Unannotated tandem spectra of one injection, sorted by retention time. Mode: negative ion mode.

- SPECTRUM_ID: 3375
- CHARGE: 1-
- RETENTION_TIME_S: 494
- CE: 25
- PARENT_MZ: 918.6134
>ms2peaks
112.984	100%
722.617	12%
180.972	9%
816.911	1%
102.904	1%
//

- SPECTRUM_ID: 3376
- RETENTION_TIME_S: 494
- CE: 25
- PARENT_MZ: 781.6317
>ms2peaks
721.610	100%
168.042	18%
78.957	5%
735.228	3%
717.580	2%
230.277	1%
178.183	1%
//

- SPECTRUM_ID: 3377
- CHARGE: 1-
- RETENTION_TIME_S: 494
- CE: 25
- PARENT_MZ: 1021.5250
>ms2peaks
885.548	100%
283.264	30%
303.232	26%
241.011	18%
581.311	13%
419.258	13%
152.995	11%
150.849	7%
626.289	6%
133.028	6%
679.307	6%
186.121	6%
535.660	6%
551.983	6%
88.066	6%
293.983	6%
77.083	5%
//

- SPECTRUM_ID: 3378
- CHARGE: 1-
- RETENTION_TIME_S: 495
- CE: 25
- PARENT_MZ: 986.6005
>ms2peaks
112.984	100%
180.972	9%
248.960	9%
97.069	2%
//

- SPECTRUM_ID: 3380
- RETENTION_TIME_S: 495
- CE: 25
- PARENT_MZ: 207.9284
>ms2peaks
164.107	100%
163.984	72%
198.800	71%
104.106	65%
//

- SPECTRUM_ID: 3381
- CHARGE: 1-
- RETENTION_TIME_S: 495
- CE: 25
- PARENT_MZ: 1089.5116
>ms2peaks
885.553	100%
330.982	22%
398.967	21%
303.232	18%
283.265	14%
975.079	14%
760.368	13%
489.553	12%
162.183	10%
//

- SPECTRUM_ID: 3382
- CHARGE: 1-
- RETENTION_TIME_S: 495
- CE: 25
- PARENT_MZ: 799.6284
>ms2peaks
281.248	100%
581.115	75%
307.264	68%
581.193	38%
133.120	35%
96.968	34%
722.621	33%
95.019	32%
136.939	32%
701.870	32%
552.941	25%
//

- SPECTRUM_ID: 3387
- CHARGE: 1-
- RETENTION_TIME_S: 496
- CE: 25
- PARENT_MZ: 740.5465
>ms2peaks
288.293	100%
740.548	42%
241.217	30%
255.233	18%
227.201	17%
690.508	8%
152.995	7%
434.484	4%
//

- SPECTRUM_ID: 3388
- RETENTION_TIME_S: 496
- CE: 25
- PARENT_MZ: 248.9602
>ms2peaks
112.984	100%
//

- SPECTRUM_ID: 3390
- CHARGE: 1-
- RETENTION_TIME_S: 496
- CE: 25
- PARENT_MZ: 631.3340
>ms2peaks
159.084	100%
230.144	33%
204.102	32%
474.552	31%
171.908	31%
236.015	28%
//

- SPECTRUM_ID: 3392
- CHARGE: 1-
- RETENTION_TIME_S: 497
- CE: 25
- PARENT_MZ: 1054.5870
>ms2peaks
112.984	100%
248.961	32%
180.973	17%
316.948	6%
170.036	4%
129.949	4%
//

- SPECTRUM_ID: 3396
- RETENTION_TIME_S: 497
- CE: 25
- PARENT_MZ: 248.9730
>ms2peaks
248.973	100%
112.984	1%
//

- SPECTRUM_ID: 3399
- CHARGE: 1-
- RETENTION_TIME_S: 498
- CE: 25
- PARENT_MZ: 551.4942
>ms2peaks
97.480	100%
439.413	17%
207.734	17%
107.255	15%
194.527	15%
116.843	14%
//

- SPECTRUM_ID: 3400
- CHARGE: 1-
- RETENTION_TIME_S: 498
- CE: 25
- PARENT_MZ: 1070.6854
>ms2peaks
1024.685	100%
112.984	60%
179.056	58%
161.046	47%
89.023	46%
101.023	46%
700.577	45%
143.034	27%
221.066	26%
955.706	23%
869.038	22%
274.053	21%
921.022	21%
549.470	21%
702.502	20%
437.768	20%
88.936	17%
//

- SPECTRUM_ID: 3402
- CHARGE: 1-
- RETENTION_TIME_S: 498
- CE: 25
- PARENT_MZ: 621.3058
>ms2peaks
593.359	100%
159.084	98%
507.811	93%
338.768	90%
235.816	86%
//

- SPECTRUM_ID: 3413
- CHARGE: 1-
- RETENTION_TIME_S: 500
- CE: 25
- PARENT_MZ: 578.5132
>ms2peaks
337.499	100%
83.186	87%
142.668	85%
78.901	78%
77.598	75%
83.718	73%
80.308	71%
//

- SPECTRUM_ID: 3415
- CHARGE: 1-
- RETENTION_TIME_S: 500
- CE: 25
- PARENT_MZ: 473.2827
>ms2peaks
473.283	100%
458.950	10%
122.902	7%
310.904	7%
//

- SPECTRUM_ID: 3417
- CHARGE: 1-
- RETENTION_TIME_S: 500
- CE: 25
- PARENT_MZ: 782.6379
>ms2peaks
722.617	100%
168.042	17%
78.958	5%
//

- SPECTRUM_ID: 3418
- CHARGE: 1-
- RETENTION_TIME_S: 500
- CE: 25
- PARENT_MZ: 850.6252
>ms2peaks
112.984	100%
722.618	10%
782.493	6%
255.233	4%
327.234	3%
741.597	2%
657.773	2%
218.843	2%
152.995	2%
//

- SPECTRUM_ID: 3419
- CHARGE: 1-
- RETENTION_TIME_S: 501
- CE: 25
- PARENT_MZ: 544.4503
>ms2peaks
97.480	100%
230.393	23%
131.008	20%
130.310	20%
180.529	20%
132.495	19%
127.380	19%
419.632	19%
137.706	18%
137.426	18%
124.754	17%
//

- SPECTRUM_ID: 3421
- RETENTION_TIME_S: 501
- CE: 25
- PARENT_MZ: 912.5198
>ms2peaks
112.984	100%
174.956	10%
241.011	6%
180.972	5%
284.268	3%
283.266	3%
146.960	2%
659.441	2%
582.314	2%
//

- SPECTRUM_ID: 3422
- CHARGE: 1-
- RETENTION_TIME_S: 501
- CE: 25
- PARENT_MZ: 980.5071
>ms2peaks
112.984	100%
174.956	19%
180.973	7%
248.960	4%
242.943	4%
341.148	4%
384.254	3%
278.972	3%
291.791	3%
//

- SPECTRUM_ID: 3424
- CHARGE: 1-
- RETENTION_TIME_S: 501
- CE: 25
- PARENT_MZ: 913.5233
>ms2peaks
112.984	100%
174.955	8%
475.691	4%
113.987	4%
846.542	4%
259.952	4%
513.016	4%
146.960	4%
223.208	4%
846.332	4%
78.049	4%
//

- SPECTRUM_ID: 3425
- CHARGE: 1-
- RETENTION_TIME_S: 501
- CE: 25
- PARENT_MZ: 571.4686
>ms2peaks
97.478	100%
194.528	17%
167.223	16%
397.746	16%
//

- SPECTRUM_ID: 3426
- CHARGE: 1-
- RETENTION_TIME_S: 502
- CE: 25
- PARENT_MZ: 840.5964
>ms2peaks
102.955	100%
581.096	36%
97.476	19%
722.615	18%
374.593	12%
//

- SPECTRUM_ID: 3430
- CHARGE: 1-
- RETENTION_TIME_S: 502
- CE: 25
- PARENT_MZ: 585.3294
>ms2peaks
159.084	100%
467.001	6%
225.064	5%
555.677	4%
133.825	4%
//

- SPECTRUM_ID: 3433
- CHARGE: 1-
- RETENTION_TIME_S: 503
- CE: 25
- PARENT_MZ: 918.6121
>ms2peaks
112.984	100%
782.491	13%
722.611	9%
180.972	8%
850.483	6%
110.974	5%
453.275	4%
751.886	4%
403.204	3%
101.141	3%
//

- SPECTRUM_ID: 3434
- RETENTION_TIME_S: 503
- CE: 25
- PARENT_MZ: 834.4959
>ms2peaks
102.956	100%
283.264	61%
152.995	28%
419.257	23%
747.492	21%
327.234	13%
437.266	12%
78.957	10%
96.958	9%
421.414	9%
328.914	8%
96.968	7%
203.891	7%
443.318	7%
92.048	6%
79.090	6%
//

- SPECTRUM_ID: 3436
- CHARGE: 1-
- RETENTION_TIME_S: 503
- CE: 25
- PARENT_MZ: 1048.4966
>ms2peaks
112.984	100%
248.960	24%
180.972	14%
174.955	13%
230.896	7%
823.753	7%
89.973	6%
//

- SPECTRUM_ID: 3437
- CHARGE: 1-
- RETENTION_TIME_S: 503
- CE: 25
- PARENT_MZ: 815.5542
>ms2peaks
112.984	100%
281.249	92%
747.515	76%
255.234	24%
205.824	12%
141.871	12%
316.255	12%
325.187	11%
//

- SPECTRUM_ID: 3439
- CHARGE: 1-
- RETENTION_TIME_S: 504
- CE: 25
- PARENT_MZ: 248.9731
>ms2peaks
248.973	100%
112.984	1%
//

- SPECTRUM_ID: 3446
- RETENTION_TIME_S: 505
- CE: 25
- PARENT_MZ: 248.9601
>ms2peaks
112.984	100%
//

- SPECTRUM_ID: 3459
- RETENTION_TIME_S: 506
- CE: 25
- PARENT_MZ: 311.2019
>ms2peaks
311.198	100%
174.955	77%
149.096	18%
84.903	10%
268.874	9%
//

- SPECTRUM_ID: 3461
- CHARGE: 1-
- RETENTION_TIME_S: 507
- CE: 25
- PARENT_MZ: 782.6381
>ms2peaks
722.617	100%
168.042	18%
78.958	5%
152.995	2%
122.984	1%
546.278	1%
391.227	1%
218.989	1%
580.753	1%
//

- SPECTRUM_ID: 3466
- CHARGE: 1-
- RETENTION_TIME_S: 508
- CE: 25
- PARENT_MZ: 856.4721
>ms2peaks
301.218	100%
720.498	60%
327.234	43%
281.249	35%
436.284	22%
788.519	20%
283.243	18%
257.228	18%
156.980	10%
503.117	7%
478.294	7%
120.862	7%
411.696	7%
214.836	6%
509.039	6%
471.527	6%
//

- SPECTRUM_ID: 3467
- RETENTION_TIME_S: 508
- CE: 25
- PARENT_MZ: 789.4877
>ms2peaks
301.217	100%
281.248	82%
721.502	67%
302.221	66%
327.234	58%
282.252	57%
328.235	43%
284.246	31%
283.243	30%
437.286	25%
257.228	19%
258.232	19%
230.198	14%
140.011	12%
436.283	12%
231.905	11%
196.831	10%
478.301	10%
//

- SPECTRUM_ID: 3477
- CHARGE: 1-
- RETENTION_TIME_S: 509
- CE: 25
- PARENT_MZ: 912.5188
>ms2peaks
112.984	100%
180.972	6%
104.952	4%
798.477	4%
174.956	3%
247.243	3%
//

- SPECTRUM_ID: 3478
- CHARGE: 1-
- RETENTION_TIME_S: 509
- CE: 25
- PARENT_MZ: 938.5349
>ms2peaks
112.984	100%
606.351	6%
370.298	5%
285.874	4%
//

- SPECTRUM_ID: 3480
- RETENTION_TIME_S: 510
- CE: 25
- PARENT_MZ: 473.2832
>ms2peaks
473.282	100%
183.210	5%
279.123	5%
111.061	4%
112.083	4%
125.089	4%
//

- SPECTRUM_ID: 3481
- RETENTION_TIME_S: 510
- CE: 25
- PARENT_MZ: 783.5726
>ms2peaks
723.621	100%
168.042	16%
84.008	13%
536.508	9%
581.037	8%
101.023	8%
698.555	8%
274.276	7%
83.023	7%
581.122	5%
89.022	5%
722.617	4%
349.270	3%
203.136	3%
464.489	3%
101.029	3%
429.960	3%
642.720	3%
//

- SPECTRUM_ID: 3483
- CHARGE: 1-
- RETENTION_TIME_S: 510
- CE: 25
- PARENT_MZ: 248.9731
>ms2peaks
248.973	100%
112.984	2%
//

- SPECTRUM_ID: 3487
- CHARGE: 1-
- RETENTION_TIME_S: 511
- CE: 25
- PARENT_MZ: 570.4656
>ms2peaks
97.479	100%
86.449	25%
78.946	25%
187.737	24%
528.446	22%
173.587	21%
182.452	21%
389.503	21%
//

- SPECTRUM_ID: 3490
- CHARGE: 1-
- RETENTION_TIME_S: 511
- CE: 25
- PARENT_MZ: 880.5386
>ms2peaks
112.984	100%
180.972	10%
174.956	5%
282.254	3%
686.438	2%
157.939	2%
281.249	2%
597.544	2%
270.952	2%
501.289	2%
//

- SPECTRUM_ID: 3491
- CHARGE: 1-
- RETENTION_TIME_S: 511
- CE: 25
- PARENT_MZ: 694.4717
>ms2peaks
158.975	100%
115.919	60%
100.932	29%
331.087	17%
287.355	14%
487.861	14%
276.346	13%
87.001	13%
99.083	13%
271.826	12%
150.023	11%
//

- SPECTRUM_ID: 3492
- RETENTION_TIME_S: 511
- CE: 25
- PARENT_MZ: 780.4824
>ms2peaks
80.915	100%
78.917	13%
581.073	5%
581.154	4%
335.130	3%
723.187	2%
382.683	2%
498.541	2%
470.577	2%
375.888	2%
//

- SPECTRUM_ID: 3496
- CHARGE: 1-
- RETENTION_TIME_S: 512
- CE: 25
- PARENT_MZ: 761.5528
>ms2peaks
674.483	100%
152.995	72%
255.234	54%
283.265	49%
284.268	45%
392.231	40%
254.218	37%
462.829	34%
128.014	32%
400.765	30%
253.217	28%
256.236	28%
391.221	25%
113.944	23%
250.788	23%
//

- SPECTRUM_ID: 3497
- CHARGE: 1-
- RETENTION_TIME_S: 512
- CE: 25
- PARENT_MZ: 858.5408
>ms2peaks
115.919	100%
158.975	89%
100.932	41%
99.924	3%
152.995	2%
858.531	2%
720.722	1%
160.893	1%
152.840	1%
228.206	1%
391.458	1%
90.941	1%
131.925	1%
//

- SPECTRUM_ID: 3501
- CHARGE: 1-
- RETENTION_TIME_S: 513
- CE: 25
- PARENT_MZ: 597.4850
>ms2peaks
209.000	100%
526.042	93%
97.481	81%
//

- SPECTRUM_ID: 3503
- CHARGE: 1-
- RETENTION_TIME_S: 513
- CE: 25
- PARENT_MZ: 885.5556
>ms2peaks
112.984	100%
689.558	10%
180.972	9%
885.552	6%
419.261	3%
838.130	2%
404.274	2%
558.798	2%
//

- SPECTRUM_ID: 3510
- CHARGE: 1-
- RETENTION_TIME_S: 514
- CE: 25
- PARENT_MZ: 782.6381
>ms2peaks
722.617	100%
168.042	18%
78.957	5%
283.265	3%
80.915	3%
83.023	3%
152.995	2%
344.284	2%
79.063	2%
545.424	2%
//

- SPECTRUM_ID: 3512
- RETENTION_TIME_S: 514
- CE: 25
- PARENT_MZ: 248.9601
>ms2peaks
112.984	100%
//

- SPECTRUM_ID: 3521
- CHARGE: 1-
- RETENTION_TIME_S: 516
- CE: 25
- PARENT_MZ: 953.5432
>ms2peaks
112.984	100%
248.960	11%
590.305	6%
180.973	6%
598.813	5%
280.050	4%
106.988	4%
//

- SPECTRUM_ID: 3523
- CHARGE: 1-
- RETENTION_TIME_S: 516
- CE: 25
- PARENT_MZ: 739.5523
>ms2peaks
689.560	100%
168.042	14%
256.235	9%
315.296	6%
//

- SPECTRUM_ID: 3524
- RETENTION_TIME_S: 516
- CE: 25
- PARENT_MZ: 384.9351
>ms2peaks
112.984	100%
180.972	22%
116.101	10%
280.247	10%
183.103	9%
382.294	8%
//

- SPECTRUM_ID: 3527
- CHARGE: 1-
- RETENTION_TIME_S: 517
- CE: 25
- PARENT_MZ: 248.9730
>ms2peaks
248.973	100%
112.984	1%
//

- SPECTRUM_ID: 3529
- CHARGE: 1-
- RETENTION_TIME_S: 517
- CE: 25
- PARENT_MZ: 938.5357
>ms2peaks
112.984	100%
241.012	4%
180.972	4%
234.744	3%
881.109	3%
359.942	3%
//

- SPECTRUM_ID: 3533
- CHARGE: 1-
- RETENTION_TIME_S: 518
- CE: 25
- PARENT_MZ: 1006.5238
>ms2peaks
112.984	100%
97.481	14%
180.973	11%
303.068	4%
82.588	4%
//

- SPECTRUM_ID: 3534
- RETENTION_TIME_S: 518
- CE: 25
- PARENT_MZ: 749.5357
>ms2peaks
689.560	100%
168.042	18%
255.233	5%
78.958	4%
283.264	4%
749.535	2%
//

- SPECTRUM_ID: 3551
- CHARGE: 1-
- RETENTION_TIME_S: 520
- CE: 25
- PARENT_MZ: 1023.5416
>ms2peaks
887.567	100%
241.012	22%
305.250	20%
283.265	20%
112.984	18%
419.255	13%
129.974	10%
581.308	10%
380.778	10%
152.995	9%
133.177	9%
690.391	9%
101.033	8%
173.046	8%
222.883	8%
//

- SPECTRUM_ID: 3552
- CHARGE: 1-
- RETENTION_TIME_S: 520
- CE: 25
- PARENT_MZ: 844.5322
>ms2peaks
112.984	100%
197.799	9%
204.020	9%
267.021	8%
168.927	7%
100.982	7%
166.130	6%
//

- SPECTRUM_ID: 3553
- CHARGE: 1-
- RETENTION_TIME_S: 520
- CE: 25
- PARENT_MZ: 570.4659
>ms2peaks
97.476	100%
84.918	33%
351.649	29%
342.140	29%
250.408	29%
131.389	29%
102.277	29%
79.119	27%
//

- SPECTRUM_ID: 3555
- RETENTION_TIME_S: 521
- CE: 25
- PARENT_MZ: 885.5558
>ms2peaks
112.984	100%
575.845	8%
305.728	7%
115.891	6%
//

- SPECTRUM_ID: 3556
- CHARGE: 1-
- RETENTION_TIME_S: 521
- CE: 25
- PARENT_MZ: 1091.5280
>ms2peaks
887.562	100%
330.981	26%
241.011	19%
129.975	17%
102.955	17%
443.775	16%
305.251	16%
398.970	15%
761.244	14%
341.406	13%
132.068	13%
132.885	13%
82.023	12%
196.855	12%
//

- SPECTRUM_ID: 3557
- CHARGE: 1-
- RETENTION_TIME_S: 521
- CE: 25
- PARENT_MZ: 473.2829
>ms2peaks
473.282	100%
97.477	21%
291.395	6%
161.742	6%
230.772	5%
139.920	5%
119.405	5%
83.261	5%
//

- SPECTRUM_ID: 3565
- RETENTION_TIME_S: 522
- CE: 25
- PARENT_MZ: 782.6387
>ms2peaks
722.618	100%
253.217	64%
281.249	47%
714.510	26%
168.042	18%
78.957	8%
769.198	5%
252.203	4%
92.975	4%
637.899	4%
//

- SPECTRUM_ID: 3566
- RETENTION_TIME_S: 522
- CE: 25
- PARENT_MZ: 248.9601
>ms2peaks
112.984	100%
//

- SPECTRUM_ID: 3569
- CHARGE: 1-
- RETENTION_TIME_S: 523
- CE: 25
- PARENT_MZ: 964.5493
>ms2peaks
112.984	100%
581.092	6%
581.167	5%
173.871	4%
//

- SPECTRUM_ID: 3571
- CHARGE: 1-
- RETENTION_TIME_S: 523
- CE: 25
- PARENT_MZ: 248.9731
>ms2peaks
248.973	100%
112.984	1%
//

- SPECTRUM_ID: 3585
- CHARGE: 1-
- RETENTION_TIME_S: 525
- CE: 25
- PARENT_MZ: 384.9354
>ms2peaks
112.984	100%
180.973	13%
134.153	9%
233.930	8%
//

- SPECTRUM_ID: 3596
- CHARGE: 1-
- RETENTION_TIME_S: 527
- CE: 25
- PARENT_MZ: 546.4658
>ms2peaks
97.481	100%
295.702	97%
85.497	84%
291.228	83%
89.379	81%
//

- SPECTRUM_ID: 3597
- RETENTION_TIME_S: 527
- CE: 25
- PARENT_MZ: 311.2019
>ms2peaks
311.199	100%
174.955	70%
149.096	15%
234.075	6%
128.084	6%
212.758	5%
//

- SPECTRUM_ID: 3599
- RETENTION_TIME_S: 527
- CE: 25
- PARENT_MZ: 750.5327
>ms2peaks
690.568	100%
255.232	31%
227.201	23%
168.043	14%
283.264	9%
284.268	7%
750.542	7%
679.145	5%
//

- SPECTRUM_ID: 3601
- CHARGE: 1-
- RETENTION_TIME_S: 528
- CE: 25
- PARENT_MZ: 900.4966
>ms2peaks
303.233	100%
764.522	58%
281.248	38%
112.984	37%
244.011	10%
602.197	10%
368.369	10%
410.187	9%
301.732	8%
135.120	8%
//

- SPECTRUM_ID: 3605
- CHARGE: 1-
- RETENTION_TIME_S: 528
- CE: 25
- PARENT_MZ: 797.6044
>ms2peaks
288.293	100%
241.217	37%
737.583	35%
466.294	5%
168.042	2%
81.955	2%
224.069	2%
448.283	1%
287.287	1%
//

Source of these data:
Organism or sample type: Homo sapiens
Mass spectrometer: Thermo Q Exactive Orbitrap
Sample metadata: blank injection
Sample: material: renal cancer cells; strain: RCC4; genotype: control shRNA (shNC); extract: methanol-chloroform lipid extraction; medium: DMEM with 10% fetal bovine serum; method: negative ion mode
Study: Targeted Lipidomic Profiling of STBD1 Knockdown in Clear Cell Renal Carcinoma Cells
